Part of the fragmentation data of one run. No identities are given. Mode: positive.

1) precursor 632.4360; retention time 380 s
mz <- c(140.0667, 244.0909, 248.1120, 258.0741, 261.1640, 271.1397, 302.0786, 302.2028, 353.2270, 353.2409, 354.2318, 356.1470, 374.1772, 384.7620, 387.1742, 394.2208, 398.6798, 458.1291, 467.1260, 467.1407, 493.8041, 503.1735, 533.2841, 534.3658, 541.3032, 555.1744, 610.4355, 614.2121, 614.4058, 615.1895, 617.2071, 623.4341)
intensity <- c(34, 28, 38, 56, 34, 38, 74, 72, 55, 100, 91, 47, 35, 39, 28, 26, 27, 26, 27, 27, 31, 31, 39, 58, 30, 28, 28, 41, 28, 28, 26, 26)

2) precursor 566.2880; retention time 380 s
mz <- c(129.0945, 149.0235, 156.0674, 207.0802, 239.1682, 259.3126, 263.0707, 278.1449, 283.1389, 291.1746, 345.1428, 354.2155, 362.1581, 366.1618, 367.2180, 368.2112, 395.0580, 403.2159, 410.3109, 442.3231, 453.2485, 487.2043, 502.2760, 506.2235, 507.2439, 516.7106, 522.2134, 525.2808, 525.3028, 525.3314, 530.2927, 557.2856, 557.9001, 562.8226)
intensity <- c(41, 32, 35, 39, 37, 66, 89, 46, 32, 33, 52, 52, 34, 33, 35, 33, 38, 44, 35, 33, 44, 37, 38, 37, 38, 34, 33, 32, 100, 65, 37, 42, 46, 34)

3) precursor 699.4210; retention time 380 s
mz <- c(369.1937, 370.1983)
intensity <- c(100, 9)

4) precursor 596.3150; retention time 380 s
mz <- c(89.0586, 212.1022, 233.8034, 234.7644, 239.1765, 244.1011, 266.2160, 267.0584, 285.0768, 291.0274, 292.2212, 326.2957, 331.2317, 369.2014, 370.1977, 375.1864, 375.2012, 375.2197, 376.2098, 394.3037, 400.1830, 409.1806, 417.4025, 426.3500, 427.1906, 497.1341, 497.3121, 515.8888, 523.2493, 551.1442, 551.2390, 552.2557, 578.3340, 579.0850, 588.2799, 588.3052)
intensity <- c(14, 14, 15, 13, 21, 17, 15, 24, 15, 15, 14, 19, 17, 15, 17, 16, 58, 100, 20, 30, 63, 13, 20, 17, 13, 20, 15, 15, 31, 20, 44, 19, 29, 13, 13, 14)

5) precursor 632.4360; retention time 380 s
mz <- c(146.1081, 149.0936, 151.1120, 161.1325, 175.1330, 193.0884, 209.1239, 259.1057, 269.2074, 271.1513, 302.0545, 302.0929, 302.1319, 303.0358, 303.1010, 353.2297, 353.2439, 354.2390, 369.2007, 381.2066, 428.6816, 469.9245, 483.2619, 489.1607, 489.1764, 499.1968, 534.3086, 534.7521, 547.2717, 559.0455, 587.2476, 588.4356, 600.7570, 606.4764, 615.4112, 622.9617)
intensity <- c(27, 15, 17, 15, 16, 21, 15, 27, 16, 37, 21, 22, 19, 16, 20, 57, 37, 100, 39, 22, 18, 20, 20, 18, 19, 17, 34, 31, 26, 22, 42, 23, 16, 49, 27, 20)

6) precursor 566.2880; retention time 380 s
mz <- c(70.0675, 86.1034, 114.0932, 136.0641, 144.0745, 145.0598, 159.1222, 177.1092, 190.0544, 207.1163, 303.6820, 317.1579, 358.6667, 367.1818, 388.3391, 402.1925, 431.1392, 438.1815, 452.8568, 461.2098, 488.2011, 504.4920, 508.2855, 522.2438, 523.2570, 528.2773, 539.1983, 540.2767, 540.6287, 541.2221, 541.6465, 548.2928, 548.4362, 550.4268, 557.6940, 566.2939)
intensity <- c(6, 7, 7, 6, 6, 5, 11, 5, 6, 5, 5, 7, 6, 12, 12, 7, 7, 6, 23, 8, 6, 8, 7, 9, 7, 8, 10, 6, 11, 7, 7, 6, 6, 9, 6, 100)

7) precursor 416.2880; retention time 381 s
mz <- c(95.0916, 134.1053, 149.0268, 171.0020, 171.0117, 172.0052, 175.1105, 175.1303, 197.1393, 201.1620, 203.0735, 205.1123, 205.1319, 211.0072, 229.0424, 229.0542, 229.1586, 247.1130, 248.1708, 251.0346, 252.0914, 252.1074, 257.1466, 286.1066, 306.0093, 316.2344, 320.2474, 334.1854, 334.2381, 334.8434, 334.8742, 367.8113, 370.2042, 371.1986, 375.2073, 399.3078)
intensity <- c(11, 14, 16, 34, 21, 17, 12, 12, 12, 100, 16, 14, 25, 13, 31, 44, 11, 14, 11, 17, 22, 11, 29, 12, 11, 18, 13, 11, 44, 29, 20, 13, 17, 14, 42, 27)

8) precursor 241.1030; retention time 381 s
mz <- c(63.0265, 91.0506, 91.0569, 92.0597, 93.0663, 105.0319, 107.0868, 114.0442, 116.0552, 119.0870, 129.0658, 133.1161, 141.1177, 153.0690, 153.9934, 154.0839, 155.0887, 156.0984, 159.0214, 160.0395, 171.1047, 178.0748, 179.0672, 179.0804, 179.0878, 183.0421, 184.1205, 185.1128, 185.1233, 185.1350, 199.1370, 211.1257, 212.1430, 213.1687, 225.1399, 226.1510)
intensity <- c(10, 59, 99, 20, 16, 11, 13, 13, 12, 10, 12, 44, 10, 11, 13, 13, 14, 10, 21, 14, 59, 12, 10, 13, 12, 14, 20, 24, 41, 12, 100, 16, 11, 24, 11, 18)

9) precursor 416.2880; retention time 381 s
mz <- c(100.1119, 105.0706, 134.0990, 143.0844, 144.0533, 145.1003, 149.0273, 159.1186, 171.0012, 171.0125, 172.0148, 180.1110, 201.1547, 207.0750, 214.1799, 224.1702, 229.0456, 229.0582, 241.1357, 245.1912, 251.0274, 271.2098, 285.1379, 307.1552, 317.1046, 318.1373, 334.1779, 334.2322, 334.2452, 335.2492, 340.1474, 351.1495, 354.2196, 370.1955, 376.2191, 416.2847)
intensity <- c(30, 16, 31, 19, 19, 16, 58, 18, 53, 88, 20, 14, 36, 24, 12, 18, 100, 68, 16, 15, 26, 39, 22, 15, 31, 17, 17, 15, 21, 18, 14, 24, 16, 22, 21, 26)

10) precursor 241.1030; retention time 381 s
mz <- c(79.0602, 84.0930, 91.0547, 92.0561, 95.0469, 100.1105, 105.0728, 108.9572, 109.0340, 125.0572, 131.0913, 142.9104, 144.0925, 147.1129, 157.0933, 157.1051, 158.0935, 159.0215, 159.0899, 170.0948, 171.1050, 172.1064, 183.1263, 184.1129, 185.1051, 185.1249, 193.1036, 198.1267, 199.1349, 208.1142, 211.1357, 213.1476, 214.1615, 225.1398, 226.1570, 227.1669)
intensity <- c(4, 5, 100, 7, 4, 5, 6, 4, 8, 5, 16, 4, 4, 7, 12, 24, 4, 5, 10, 6, 22, 4, 5, 12, 5, 11, 6, 8, 62, 6, 14, 14, 5, 8, 13, 9)

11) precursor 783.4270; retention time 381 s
mz <- c(62.9271, 158.0766, 207.0651, 208.0640, 283.1572, 351.1822, 353.0004, 402.0298, 411.0391, 411.2156, 412.1836, 419.4588, 432.2593, 478.2535, 485.0548, 498.9189, 523.2120, 530.2366, 565.1759, 579.1922, 582.2120, 597.0931, 597.5736, 611.1903, 617.1282, 675.6575, 689.3343, 689.3635, 722.5123, 761.8347, 762.3494, 765.4148, 765.8575, 766.2334, 768.4174, 783.4343)
intensity <- c(1, 1, 3, 1, 1, 1, 2, 1, 2, 1, 2, 1, 1, 1, 1, 1, 1, 1, 1, 2, 1, 2, 2, 1, 2, 1, 1, 1, 1, 2, 1, 1, 2, 1, 1, 100)

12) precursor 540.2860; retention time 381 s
mz <- c(360.3306, 360.3416, 360.3618, 411.0427, 440.3494, 442.3423, 443.3485, 457.2672, 460.3543, 460.3675, 522.3077, 523.2859, 540.2907)
intensity <- c(2, 6, 2, 3, 2, 100, 31, 3, 8, 3, 6, 2, 5)

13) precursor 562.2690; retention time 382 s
mz <- c(71.0833, 123.0534, 145.0650, 173.0865, 210.1602, 221.0606, 235.0854, 248.1385, 275.1384, 278.2603, 303.1270, 316.1343, 321.1025, 360.3420, 360.3553, 361.3318, 364.2143, 369.2526, 382.1869, 390.2263, 412.1889, 433.0721, 440.3035, 446.0126, 451.4345, 452.2987, 461.2543, 475.2413, 480.2150, 480.3153, 496.2965, 503.1960, 504.7072, 519.2398, 545.2626, 552.7202)
intensity <- c(21, 31, 33, 20, 53, 18, 20, 33, 16, 23, 47, 21, 29, 96, 37, 28, 20, 29, 27, 21, 20, 18, 25, 18, 17, 32, 45, 17, 100, 28, 22, 21, 18, 33, 30, 17)

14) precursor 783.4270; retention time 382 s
mz <- c(207.0638, 253.1311, 353.0179, 368.1212, 381.3018, 393.1568, 411.0356, 411.0504, 411.1646, 412.0369, 413.1609, 415.2743, 417.0584, 426.1810, 476.1753, 493.2492, 506.0727, 564.6922, 569.2603, 582.2753, 597.5727, 633.5798, 649.2145, 661.2977, 669.8832, 707.3682, 709.8537, 718.2772, 718.7818, 721.3579, 721.7675, 765.2505, 771.8567, 774.8134, 775.3661, 783.4316)
intensity <- c(2, 2, 2, 1, 3, 2, 5, 1, 2, 2, 1, 3, 5, 2, 1, 1, 1, 1, 2, 2, 3, 1, 2, 2, 2, 1, 2, 4, 3, 2, 1, 2, 1, 2, 3, 100)

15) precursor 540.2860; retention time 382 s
mz <- c(360.3326, 360.3462, 440.3379, 442.3419, 443.3408, 443.3558, 460.3600, 522.2994, 523.2991)
intensity <- c(7, 3, 2, 100, 17, 9, 6, 16, 2)

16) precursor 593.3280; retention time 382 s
mz <- c(140.0659, 146.0807, 147.0461, 169.1245, 213.1328, 219.1474, 262.0882, 267.0861, 267.1010, 272.0981, 324.1351, 328.2764, 329.2213, 354.1257, 360.2073, 372.1766, 377.1493, 381.3174, 390.1509, 393.2912, 395.1530, 398.7111, 401.9018, 423.1893, 430.2169, 447.4919, 456.2330, 459.2097, 514.3784, 531.2834, 536.1784, 536.2650, 548.1881, 564.2490, 576.3643, 577.3801)
intensity <- c(42, 58, 51, 70, 41, 46, 47, 41, 42, 54, 53, 75, 64, 56, 42, 56, 46, 44, 59, 56, 44, 44, 44, 46, 42, 42, 54, 54, 42, 47, 51, 68, 51, 100, 54, 73)

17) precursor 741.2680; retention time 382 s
mz <- c(184.0840, 263.1646, 296.0420, 333.1707, 351.1844, 351.1996, 359.0592, 369.1938, 369.2212, 370.1913, 370.2114, 457.3157, 583.3141, 655.1655, 666.8007, 670.3535, 674.3303, 712.3984, 717.7684, 723.3433, 741.2773)
intensity <- c(5, 2, 3, 2, 3, 3, 2, 100, 10, 14, 2, 2, 2, 3, 3, 4, 2, 2, 8, 2, 14)

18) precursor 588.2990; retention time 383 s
mz <- c(140.0776, 158.0781, 183.1340, 297.1911, 303.0714, 306.1635, 367.2545, 368.2332, 379.1598, 401.6560, 425.3188, 447.2969, 451.2480, 456.2197, 460.2070, 500.5442, 506.2422, 508.2423, 509.0374, 517.3257, 522.1556, 525.3475, 529.2454, 543.2689, 555.9503, 561.2598, 569.3015, 571.3105, 577.2030, 578.1191)
intensity <- c(33, 66, 39, 44, 38, 39, 38, 33, 38, 36, 36, 100, 38, 45, 36, 33, 39, 47, 39, 34, 59, 47, 36, 39, 38, 38, 33, 44, 33, 47)

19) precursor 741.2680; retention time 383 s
mz <- c(109.0999, 123.0585, 184.1084, 185.0767, 213.0400, 221.0460, 328.1515, 361.1699, 363.1574, 369.1698, 369.1981, 370.1818, 370.2051, 425.2796, 437.2549, 439.6719, 443.1658, 446.2594, 455.2074, 461.1561, 473.1339, 474.1006, 480.2677, 485.2645, 537.2105, 585.2786, 592.1030, 596.2803, 611.3087, 649.2662, 679.2866, 690.2807, 693.0043, 717.2098, 720.3599, 723.1957)
intensity <- c(4, 4, 4, 5, 5, 5, 5, 5, 15, 4, 100, 4, 19, 6, 5, 4, 5, 4, 4, 6, 4, 6, 4, 4, 6, 4, 4, 4, 5, 7, 6, 5, 4, 5, 6, 6)

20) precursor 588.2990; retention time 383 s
mz <- c(89.0579, 130.0830, 175.0733, 181.0541, 219.1683, 250.1346, 271.0833, 275.1172, 277.1370, 328.1479, 349.1578, 357.1538, 367.7382, 372.0997, 374.1528, 378.0524, 403.2334, 408.2751, 418.0410, 425.0792, 472.8257, 486.2349, 497.2390, 509.1132, 510.2400, 543.6761, 545.0126, 552.3500, 570.1542, 570.2360, 570.3887, 571.2216, 571.2764)
intensity <- c(45, 29, 48, 32, 33, 32, 39, 70, 29, 57, 41, 67, 39, 35, 33, 46, 38, 30, 33, 35, 62, 35, 52, 30, 57, 30, 55, 42, 38, 29, 100, 59, 32)

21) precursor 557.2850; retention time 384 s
mz <- c(117.0752, 121.0419, 140.0707, 168.1384, 173.1374, 189.1113, 209.1369, 221.0911, 250.1803, 254.8130, 318.1913, 343.1912, 355.2440, 396.2074, 396.2230, 417.1634, 417.2847, 422.1515, 426.2047, 450.2236, 453.0540, 459.2444, 463.2439, 472.7411, 476.1812, 495.3914, 498.1731, 499.2124, 509.0453, 514.1944, 517.3182, 521.1542, 531.7667)
intensity <- c(21, 19, 37, 22, 23, 19, 24, 27, 18, 22, 25, 18, 21, 22, 89, 22, 25, 22, 18, 18, 35, 23, 100, 23, 33, 17, 17, 31, 19, 17, 17, 20, 21)

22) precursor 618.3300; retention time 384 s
mz <- c(122.0285, 184.9980, 225.1795, 264.0875, 295.1847, 355.1020, 382.0062, 392.0193, 448.8502, 460.2332, 464.0683, 487.1930, 492.3151, 495.0827, 495.2668, 514.2510, 524.0165, 535.0063, 546.2778, 546.3509, 550.3118, 568.0656, 575.2065, 579.7537, 582.2567, 583.3816, 595.3140, 597.3638, 606.4327, 609.7757, 610.8383)
intensity <- c(38, 35, 73, 39, 44, 32, 38, 39, 39, 32, 39, 42, 45, 33, 38, 33, 39, 32, 32, 41, 44, 36, 100, 59, 42, 44, 32, 56, 44, 39, 88)

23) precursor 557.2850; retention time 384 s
mz <- c(89.0622, 133.0842, 134.0946, 140.0694, 140.0764, 147.0812, 166.0907, 168.1055, 184.1274, 267.2107, 277.0606, 284.1660, 301.0875, 304.1030, 334.1515, 359.2729, 369.1633, 396.2261, 397.1873, 414.0971, 458.1488, 459.2407, 470.3398, 476.1833, 477.1915, 495.8509, 512.2772, 514.2632, 531.3192, 539.2622, 540.2497, 540.3618)
intensity <- c(17, 16, 16, 47, 39, 15, 20, 18, 15, 50, 18, 19, 29, 26, 16, 17, 16, 64, 33, 31, 19, 34, 15, 100, 40, 18, 15, 16, 22, 17, 16, 17)

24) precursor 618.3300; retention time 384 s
mz <- c(89.0638, 104.0521, 231.1391, 290.1831, 294.2165, 295.1395, 305.1344, 344.2513, 368.1191, 372.1762, 391.1707, 416.1584, 440.2141, 450.2687, 455.1565, 461.1524, 463.1762, 467.2533, 469.2123, 469.2311, 484.6809, 489.2028, 491.2097, 510.7586, 513.0951, 525.7104, 526.3226, 536.2018, 540.9991, 577.7405, 582.3082, 595.7883, 601.4130, 608.0170, 609.8131, 618.3372)
intensity <- c(9, 6, 7, 6, 9, 5, 5, 7, 5, 10, 5, 5, 5, 5, 6, 5, 11, 10, 6, 5, 5, 8, 6, 5, 8, 6, 6, 8, 10, 5, 5, 7, 11, 7, 6, 100)

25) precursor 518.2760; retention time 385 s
mz <- c(100.1168, 110.0712, 125.0592, 135.0802, 136.0885, 144.0781, 171.1077, 184.1367, 191.0588, 210.1785, 247.1310, 254.1249, 275.2494, 300.2452, 303.2469, 315.1627, 323.1263, 333.2063, 344.1837, 371.2815, 402.0508, 412.1598, 418.8152, 422.1652, 436.2146, 460.1935, 477.2028, 478.2253, 487.2277, 490.2710, 494.2704, 496.2462, 500.3089, 501.2777, 501.3160, 509.5772)
intensity <- c(67, 33, 33, 39, 46, 42, 33, 42, 97, 32, 39, 60, 51, 79, 100, 32, 35, 33, 35, 39, 54, 54, 61, 94, 57, 43, 65, 33, 35, 32, 32, 42, 72, 92, 44, 33)

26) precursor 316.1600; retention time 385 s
mz <- c(112.0004, 119.0856, 137.0947, 143.1667, 177.0853, 178.0771, 180.0428, 190.0016, 190.1199, 192.1068, 196.1885, 199.0966, 200.0735, 200.1087, 207.1275, 212.1670, 214.1233, 215.1230, 218.1604, 218.2635, 224.1129, 232.1404, 232.1726, 234.0876, 234.1900, 235.1398, 240.0842, 257.1796, 265.1739, 270.1851, 271.1639, 273.1173, 298.2496, 298.2626, 298.2774, 301.1236)
intensity <- c(39, 28, 20, 22, 30, 19, 37, 29, 19, 25, 55, 26, 36, 35, 52, 22, 100, 25, 35, 21, 32, 49, 22, 30, 39, 19, 65, 30, 27, 38, 20, 21, 19, 33, 35, 22)

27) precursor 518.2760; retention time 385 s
mz <- c(100.1102, 163.1040, 171.1002, 187.1133, 192.1564, 199.1399, 217.0676, 245.0876, 257.1107, 263.1316, 268.1496, 269.0996, 270.0555, 281.1709, 292.1775, 303.1808, 345.1360, 346.1620, 351.8882, 354.1455, 360.2495, 366.7733, 372.1929, 375.1885, 375.2159, 377.8039, 405.1077, 414.2635, 436.1104, 436.1951, 436.2308, 439.1907, 441.9625, 455.2157, 500.2673, 509.2688)
intensity <- c(26, 28, 44, 31, 31, 44, 28, 25, 46, 36, 100, 36, 32, 32, 29, 28, 26, 56, 47, 36, 31, 28, 34, 40, 32, 26, 26, 26, 46, 31, 45, 69, 34, 29, 29, 85)

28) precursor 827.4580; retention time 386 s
mz <- c(180.0492, 194.0828, 203.0463, 229.0712, 244.0555, 320.2198, 334.2283, 343.9460, 387.8972, 433.1168, 465.2819, 466.2037, 516.2807, 551.3889, 599.2808, 611.2654, 619.8690, 625.0768, 625.0895, 635.2432, 645.1186, 651.2457, 664.2688, 668.2534, 672.7613, 673.1178, 675.8172, 737.2261, 738.7520, 742.8898, 763.3344, 792.1891, 797.2633, 805.9545, 817.8081, 827.4608)
intensity <- c(2, 2, 2, 3, 2, 2, 2, 3, 5, 3, 2, 2, 4, 2, 2, 2, 3, 5, 3, 2, 4, 3, 3, 2, 4, 3, 2, 2, 2, 2, 3, 3, 2, 2, 2, 100)

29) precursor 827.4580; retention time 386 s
mz <- c(225.0386, 270.1508, 395.1313, 407.1485, 443.1895, 458.0657, 459.2440, 485.3183, 503.3032, 519.9589, 596.3069, 602.1860, 603.8472, 605.7068, 612.2285, 622.2908, 623.1753, 625.3637, 627.2396, 662.3494, 673.2663, 688.1326, 693.3573, 695.6298, 697.3578, 702.9136, 715.2247, 716.2624, 747.3761, 750.3071, 788.0373, 797.3183, 809.3397, 809.4630, 819.4600, 827.4537)
intensity <- c(5, 6, 5, 5, 5, 11, 6, 6, 5, 4, 5, 7, 6, 9, 5, 6, 5, 7, 6, 10, 5, 7, 5, 5, 5, 6, 5, 7, 5, 5, 7, 6, 6, 7, 9, 100)

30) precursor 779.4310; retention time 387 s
mz <- c(149.0867, 207.0683, 249.0813, 285.0860, 316.6858, 333.0497, 371.0262, 393.1649, 427.0823, 443.1465, 490.2545, 497.5583, 517.1019, 530.1265, 533.6767, 547.9270, 562.1362, 585.1028, 589.1946, 590.3846, 605.2995, 616.2303, 616.9430, 631.2657, 651.1017, 681.8060, 704.7200, 738.9539, 752.4222, 757.3660, 762.4293, 764.4216, 764.6081, 771.4123, 772.8184, 779.4393)
intensity <- c(3, 5, 4, 2, 3, 2, 3, 3, 3, 8, 6, 3, 5, 2, 2, 3, 3, 3, 2, 4, 2, 8, 6, 2, 3, 2, 3, 7, 3, 3, 4, 3, 3, 2, 2, 100)

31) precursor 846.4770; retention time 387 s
mz <- c(343.1968, 353.2230, 374.1048, 377.1619, 385.1791, 439.2980, 451.2588, 478.6670, 480.1943, 510.2467, 517.3195, 534.7602, 554.7768, 555.3743, 571.9938, 572.7863, 580.7607, 657.3545, 669.7185, 716.2194, 736.8713, 741.4230, 751.2934, 755.2334, 760.1205, 768.2192, 769.7209, 771.8082, 782.3977, 786.4337, 801.7791, 813.3349, 821.3237, 824.9586, 828.4202, 831.0527)
intensity <- c(61, 37, 42, 42, 35, 42, 37, 44, 39, 35, 49, 47, 49, 67, 77, 51, 37, 37, 37, 37, 35, 70, 37, 42, 39, 46, 40, 58, 61, 100, 53, 46, 40, 53, 42, 58)

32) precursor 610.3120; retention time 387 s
mz <- c(86.1083, 124.0502, 174.0231, 191.1027, 191.1725, 207.0145, 246.0348, 255.0886, 255.1125, 381.0994, 385.2065, 390.1364, 391.2458, 405.1858, 406.2036, 406.6830, 423.6596, 427.1783, 429.2072, 449.1421, 481.8245, 512.7888, 534.3038, 535.4173, 537.2924, 539.6821, 551.2076, 564.2562, 565.2634, 566.0809, 578.7972, 592.3490, 592.4273)
intensity <- c(41, 31, 31, 31, 27, 34, 25, 31, 25, 27, 30, 29, 27, 28, 28, 29, 29, 29, 28, 30, 40, 30, 34, 33, 100, 29, 27, 47, 36, 36, 36, 28, 72)

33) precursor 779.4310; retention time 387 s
mz <- c(99.9892, 186.0801, 239.1615, 243.1343, 266.1345, 383.2548, 405.1089, 480.0871, 484.3114, 489.1745, 510.1093, 524.2803, 573.0403, 587.2332, 592.2906, 610.3798, 619.2944, 631.2715, 642.2560, 642.6196, 649.1541, 649.5754, 651.3027, 659.4693, 673.1948, 698.2395, 706.2945, 707.3513, 731.1923, 743.2405, 759.8820, 761.3893, 762.2805, 762.4417, 770.8566, 779.4391)
intensity <- c(5, 3, 9, 3, 3, 9, 6, 2, 3, 2, 2, 7, 4, 2, 3, 2, 3, 3, 3, 2, 2, 3, 3, 2, 4, 6, 4, 3, 3, 3, 2, 2, 3, 2, 3, 100)

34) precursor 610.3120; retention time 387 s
mz <- c(70.0656, 71.0673, 94.0635, 125.0366, 133.0977, 140.0733, 144.0691, 200.9500, 227.0906, 240.1081, 292.2751, 326.1679, 365.1840, 375.0789, 377.2056, 377.9620, 382.9694, 387.1794, 405.0914, 406.3214, 426.1636, 448.1652, 448.3566, 484.1230, 495.0570, 525.3987, 549.2738, 556.2161, 565.2067, 566.2414, 570.2252, 574.2823, 579.3350, 581.7518, 592.4352, 593.1590)
intensity <- c(23, 26, 24, 25, 23, 39, 24, 23, 29, 71, 38, 42, 33, 28, 23, 23, 37, 21, 34, 32, 24, 32, 32, 84, 25, 22, 26, 24, 26, 55, 24, 39, 24, 100, 26, 24)

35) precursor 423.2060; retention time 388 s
mz <- c(109.0750, 123.1088, 139.0781, 145.1029, 151.1150, 189.1116, 193.0547, 213.1639, 221.1385, 228.9658, 235.1555, 241.2033, 255.0933, 262.1677, 265.0708, 282.1075, 285.0693, 295.0074, 299.1154, 320.0941, 337.1303, 342.0798, 345.1660, 346.6863, 361.1887, 363.2197, 363.2530, 370.1542, 377.1828, 379.2083, 382.0760, 382.0985, 384.2063, 405.1782, 407.2160, 414.7339)
intensity <- c(37, 31, 32, 30, 28, 51, 41, 29, 97, 54, 64, 31, 43, 32, 34, 31, 74, 29, 40, 37, 39, 40, 30, 65, 29, 29, 48, 29, 55, 39, 67, 62, 60, 46, 49, 100)

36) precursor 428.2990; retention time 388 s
mz <- c(105.0662, 110.0945, 135.0763, 137.0607, 142.1211, 155.0907, 199.0447, 218.1432, 223.0747, 226.1817, 231.2473, 242.2263, 264.1712, 265.1683, 265.1846, 265.1989, 275.2040, 295.1603, 299.1169, 311.1299, 314.2244, 328.2362, 341.1708, 346.2195, 346.2501, 346.2667, 347.2544, 349.2003, 369.2935, 382.2020, 384.3162, 387.1428, 388.1438, 392.2069, 393.2641, 411.2393)
intensity <- c(6, 4, 5, 9, 13, 8, 6, 8, 5, 10, 5, 10, 100, 9, 25, 10, 5, 8, 6, 5, 15, 5, 8, 5, 32, 8, 9, 6, 6, 10, 13, 6, 5, 7, 12, 8)

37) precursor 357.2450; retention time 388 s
mz <- c(105.0782, 105.1160, 108.0846, 110.0645, 125.1169, 128.1381, 138.1319, 141.0768, 142.1231, 145.0354, 145.1003, 147.0832, 154.1240, 154.1581, 159.1285, 161.0263, 166.1186, 179.0742, 189.0240, 189.0964, 195.1572, 197.1592, 197.1695, 198.1744, 199.1515, 209.1210, 215.1776, 224.1564, 239.1724, 248.1260, 251.1140, 253.1454, 257.1287, 270.1554, 335.1850, 341.1842)
intensity <- c(18, 20, 18, 43, 19, 46, 100, 19, 48, 38, 21, 38, 41, 29, 24, 21, 41, 19, 19, 29, 26, 30, 25, 33, 22, 24, 76, 21, 78, 24, 19, 18, 20, 26, 41, 24)

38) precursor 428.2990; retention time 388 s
mz <- c(95.0886, 142.1194, 142.1312, 145.1405, 149.0567, 162.1411, 165.1330, 165.1431, 189.1622, 212.1271, 229.1563, 235.1163, 240.2414, 241.1690, 242.2187, 246.1642, 264.1655, 264.1796, 266.0645, 271.1360, 298.1249, 312.0996, 326.1593, 331.1986, 331.2460, 341.0366, 344.2260, 346.1322, 346.2491, 346.2664, 347.2575, 353.1856, 368.2190, 369.1685, 387.2357, 388.1769)
intensity <- c(8, 10, 6, 9, 13, 10, 5, 6, 5, 5, 6, 5, 8, 9, 9, 5, 38, 100, 5, 6, 11, 6, 9, 8, 9, 9, 6, 7, 54, 9, 14, 8, 6, 6, 7, 6)

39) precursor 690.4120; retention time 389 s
mz <- c(89.0601, 95.0892, 99.0414, 99.0486, 99.0563, 112.1110, 113.1006, 133.0880, 157.1364, 205.1070, 249.0335, 337.1873, 379.1799, 381.2140, 386.1612, 387.9657, 413.2758, 414.2427, 435.2849, 455.3165, 476.1026, 479.2910, 508.2475, 525.2983, 548.3278, 560.9771, 570.3873, 643.2557, 645.1392, 655.0405, 655.2599, 673.3966, 674.2897, 674.3800, 674.4133, 690.4222)
intensity <- c(21, 16, 26, 80, 25, 14, 24, 100, 38, 34, 18, 21, 17, 29, 16, 14, 14, 15, 16, 15, 14, 23, 17, 15, 16, 16, 20, 16, 15, 36, 23, 48, 15, 33, 29, 54)

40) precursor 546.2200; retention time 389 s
mz <- c(112.1127, 122.0841, 179.0285, 189.0939, 207.0751, 225.1189, 233.1971, 247.0689, 253.1675, 319.0855, 331.6908, 363.1944, 366.1336, 385.2009, 396.1712, 398.1144, 413.1224, 415.2668, 426.3131, 443.1310, 444.2306, 449.2163, 456.6539, 464.1632, 465.1205, 465.1583, 465.1783, 467.2592, 474.2752, 505.1846, 506.5995)
intensity <- c(16, 20, 25, 16, 25, 18, 22, 17, 20, 22, 18, 21, 31, 58, 18, 30, 29, 16, 31, 20, 19, 16, 17, 100, 17, 40, 18, 22, 22, 18, 17)

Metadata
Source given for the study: cover crops
Preparation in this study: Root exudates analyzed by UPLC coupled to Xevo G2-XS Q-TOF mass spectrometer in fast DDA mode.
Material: root exudate
Project: CoverCrop RootExudates LCMS/MS DDA
Tags: cover crops
